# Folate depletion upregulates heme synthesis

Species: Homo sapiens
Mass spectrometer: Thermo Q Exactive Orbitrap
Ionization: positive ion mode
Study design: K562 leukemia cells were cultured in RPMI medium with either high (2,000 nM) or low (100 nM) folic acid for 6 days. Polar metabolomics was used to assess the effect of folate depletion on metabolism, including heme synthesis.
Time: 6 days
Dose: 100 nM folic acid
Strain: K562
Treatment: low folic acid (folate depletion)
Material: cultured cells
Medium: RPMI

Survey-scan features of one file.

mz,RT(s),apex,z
635.142,708,2.6e6,1
308.082,710,2.3e6,2
506.945,719,4.1e6,1
499.003,719,1.8e6,1
484.976,721,7.2e6,1
502.003,721,2.5e6,1
341.003,726,1.7e6,1
322.993,728,4.8e6,1
390.103,730,1.7e6,1
215.016,732,1.7e6,1
483.993,739,1.9e6,1
133.097,767,1.7e6,1
116.071,769,1.9e6,1
138.074,809,4.5e6,-
137.071,813,6.2e7,-
322.077,813,6.9e6,1
344.059,813,4.4e6,1
246.181,833,3.1e6,1
147.113,839,6.5e6,1
130.086,839,4.4e6,1
146.165,852,5.4e6,-
175.119,852,4.5e6,-
158.093,874,1.7e6,1
175.119,876,1.5e8,1
176.116,876,2.1e6,-
185.127,879,3.6e6,-
158.165,1093,3.5e6,-
128.954,1141,2.3e8,1
234.918,1141,6.8e7,1
274.910,1141,5.8e7,1
340.882,1141,3.5e7,1
380.875,1141,2.1e7,1
168.946,1141,1.9e7,-
446.846,1141,1.7e7,1
552.811,1141,8.4e6,1
486.839,1141,8.3e6,1
318.900,1141,4.7e6,1
592.803,1141,3.3e6,1
508.847,1141,3.2e6,-
658.775,1141,3.2e6,1
530.829,1141,3.1e6,-
636.793,1141,2.3e6,1
614.811,1141,2.2e6,1
252.928,1141,2.0e6,-
208.939,1143,3.5e6,-
314.903,1143,2.4e6,1
424.865,1145,5.6e6,-
402.883,1145,4.6e6,-
592.829,1145,2.4e6,1
296.918,1145,2.1e6,-
486.865,1147,1.9e6,-
144.928,1173,3.7e6,1
94.930,1178,2.3e6,-
160.902,1180,8.1e6,1
176.876,1182,1.9e7,-
94.930,1182,6.7e6,-
250.051,1186,1.8e6,1
176.876,1189,2.8e7,1
314.787,1189,2.5e6,1
